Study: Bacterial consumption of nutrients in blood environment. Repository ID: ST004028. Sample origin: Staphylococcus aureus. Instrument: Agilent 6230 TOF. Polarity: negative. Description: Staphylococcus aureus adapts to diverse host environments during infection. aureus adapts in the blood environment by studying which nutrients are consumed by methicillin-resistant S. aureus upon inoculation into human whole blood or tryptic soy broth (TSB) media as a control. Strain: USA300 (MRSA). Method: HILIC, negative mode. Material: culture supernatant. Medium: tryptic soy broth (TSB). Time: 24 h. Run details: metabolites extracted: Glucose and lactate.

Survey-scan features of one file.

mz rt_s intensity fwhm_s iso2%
308.933 941 5.4e3 6 -
155.871 942 5.2e3 13 -
348.926 943 8.0e3 12 -
210.964 944 3.8e4 292 -
296.905 945 1.0e4 154 -
222.893 945 5.4e3 26 -
236.956 947 1.2e4 15 -
63.985 947 8.9e3 280 -
308.935 947 6.4e3 41 -
230.953 948 8.7e3 79 -
111.885 948 8.4e3 4 -
111.881 952 8.8e3 12 -
270.802 952 5.2e3 30 -
390.905 953 6.2e3 137 -
112.937 955 1.3e4 28 -
374.919 955 8.7e3 77 -
340.924 956 8.6e3 72 -
155.869 956 5.2e3 55 -
342.933 957 7.2e3 98 -
176.825 958 6.5e3 81 -
299.837 958 6.1e3 153 -
298.912 962 5.7e3 30 -
253.828 962 5.4e3 34 -
90.147 964 1.1e4 8 -
240.954 965 6.9e3 11 -
256.822 966 6.7e3 124 -
346.893 969 6.1e3 43 -
296.975 972 5.4e3 16 -
90.147 982 1.1e4 32 -
348.925 982 8.6e3 42 -
253.829 982 5.2e3 101 -
258.819 983 5.9e3 88 -
111.874 984 8.5e3 7 -
1021.658 986 8.3e3 12 -
286.862 986 6.4e3 8 -
357.021 987 5.4e3 34 -
270.801 988 5.5e3 61 -
1037.999 992 6.8e3 49 -
366.913 992 5.9e3 7 -
414.973 996 5.6e3 63 -
212.928 999 6.2e3 87 -
346.895 1001 5.6e3 13 -
289.947 1003 5.4e3 86 -
160.912 1007 3.2e4 93 -
1037.996 1009 6.5e3 14 -
366.919 1009 6.4e3 32 -
211.932 1010 7.0e3 141 -
90.148 1014 1.1e4 11 -
111.883 1015 8.6e3 12 -
1038.008 1015 6.4e3 6 -
298.904 1015 5.2e3 7 -
174.974 1015 5.2e3 23 -
239.832 1023 8.7e3 8 -
414.969 1024 6.0e3 31 -
357.018 1024 5.2e3 8 -
1021.636 1030 8.4e3 8 -
134.950 1032 5.4e3 356 -
346.894 1037 5.3e3 28 -
1038.000 1040 8.0e3 65 -
289.945 1044 5.4e3 26 -
268.902 1048 5.2e3 43 -
270.801 1050 5.7e3 57 -
111.878 1058 8.1e3 16 -
242.851 1058 5.5e3 237 -
222.878 1058 5.3e3 12 -
212.931 1059 5.7e3 18 -
289.945 1077 5.6e3 21 -
212.930 1077 5.4e3 14 -
242.854 1078 5.3e3 9 -
212.931 1082 6.0e3 21 -
154.889 1083 6.7e3 19 -
414.969 1085 6.1e3 58 -
289.949 1086 5.5e3 6 -
90.151 1088 1.1e4 18 -
1038.008 1089 6.2e3 10 -
357.013 1092 5.5e3 28 -
1038.002 1093 5.9e3 10 -
185.863 1095 7.4e3 204 -
212.844 1105 5.4e3 14 -
212.929 1106 6.4e3 39 -
265.869 1106 5.4e3 40 -
154.887 1107 7.0e3 31 -
289.946 1110 5.5e3 20 -
254.957 1111 5.2e3 76 -
1038.001 1112 6.6e3 29 -
1021.670 1113 8.1e3 15 -
90.145 1116 1.0e4 10 -
357.014 1120 5.9e3 19 -
366.921 1121 6.5e3 8 -
211.934 1125 6.7e3 6 -
270.800 1126 6.5e3 67 -
357.008 1126 5.5e3 16 -
63.985 1128 8.5e3 206 -
296.903 1128 8.2e3 15 -
90.145 1129 1.0e4 13 -
1035.791 1129 6.0e3 8 -
154.891 1131 7.3e3 11 -
296.907 1137 7.0e3 28 -
210.962 1140 3.5e4 13 -
346.899 1143 5.4e3 25 -
1021.642 1145 8.5e3 13 -
290.938 1146 9.2e3 18 -
289.946 1147 5.6e3 28 -
290.941 1149 8.7e3 44 -
346.895 1149 5.2e3 10 -
357.008 1152 6.0e3 81 -
1021.654 1154 7.9e3 8 -
1037.996 1154 6.6e3 28 -
289.946 1160 5.4e3 21 -
254.958 1160 5.2e3 31 -
288.859 1162 6.6e3 73 -
90.150 1163 1.0e4 9 -
111.879 1163 8.2e3 7 -
211.932 1168 7.4e3 55 -
90.145 1174 1.0e4 10 -
212.929 1178 6.7e3 79 -
254.958 1178 5.5e3 33 -
296.903 1183 7.4e3 37 -
210.965 1185 3.2e4 13 -
489.023 1186 5.4e3 67 -
289.945 1192 5.7e3 76 -
288.859 1193 6.9e3 98 -
290.936 1198 9.5e3 15 -
90.150 1204 1.1e4 10 -
212.932 1204 7.0e3 11 -
296.906 1204 6.8e3 25 -
1038.000 1208 7.1e3 49 -
296.903 1210 7.3e3 10 -
1021.673 1211 8.4e3 15 -
90.145 1212 1.0e4 21 -
366.919 1214 8.4e3 106 -
489.026 1218 6.4e3 16 -
346.899 1218 6.1e3 45 -
296.906 1221 7.6e3 14 -
254.956 1221 5.6e3 40 -
357.010 1224 6.2e3 19 -
90.147 1225 1.1e4 8 -
1022.773 1225 5.8e3 8 -
489.019 1233 5.4e3 23 -
212.932 1234 5.9e3 32 -
268.900 1234 5.3e3 106 -
154.890 1242 6.5e3 10 -
211.932 1244 7.9e3 52 -
111.872 1251 8.3e3 8 -
296.904 1251 7.4e3 15 -
1038.000 1252 7.1e3 35 -
289.947 1254 5.9e3 7 -
154.887 1258 7.5e3 202 -
212.842 1258 5.5e3 58 -
1037.990 1258 5.5e3 9 -
211.931 1259 7.7e3 32 -
212.928 1260 6.3e3 26 -
489.022 1260 5.7e3 35 -
346.899 1260 5.2e3 24 -
333.080 1264 5.2e3 94 -
254.958 1266 5.4e3 40 -
90.147 1267 1.0e4 20 -
1038.000 1268 6.5e3 23 -
290.938 1273 8.3e3 6 -
63.985 1274 8.8e3 89 -
111.883 1277 7.7e3 12 -
222.875 1278 5.5e3 52 -
296.905 1283 6.9e3 22 -
254.959 1283 5.2e3 15 -
162.908 1286 2.4e4 16 -
357.008 1292 6.3e3 75 -
1038.002 1293 7.8e3 25 -
489.026 1295 5.4e3 12 -
212.841 1296 5.8e3 37 -
212.930 1298 7.0e3 57 -
90.151 1302 1.0e4 24 -
288.860 1302 7.0e3 42 -
137.008 1302 6.5e3 365 -
174.980 1305 5.2e3 62 -
111.882 1307 8.4e3 13 -
1021.642 1307 8.0e3 19 -
314.927 1308 5.5e3 10 -
346.903 1309 6.0e3 21 -
162.908 1311 2.3e4 36 -
296.906 1314 7.5e3 12 -
346.896 1315 5.8e3 32 -
1021.664 1319 8.3e3 5 -
211.932 1320 8.1e3 67 -
111.883 1326 8.0e3 9 -
254.957 1326 5.8e3 35 -
90.148 1329 9.8e3 11 -
289.945 1333 6.5e3 74 -
296.907 1335 6.8e3 10 -
254.958 1341 5.6e3 18 -
174.981 1342 5.3e3 32 -
90.150 1343 1.0e4 8 -
346.899 1344 6.2e3 76 -
489.021 1346 5.5e3 17 -
357.007 1350 6.4e3 26 -
1021.649 1353 8.7e3 13 -
111.879 1358 8.0e3 7 -
489.024 1361 6.6e3 52 -
211.932 1364 8.8e3 42 -
174.980 1366 6.6e3 28 -
296.908 1377 7.6e3 43 -
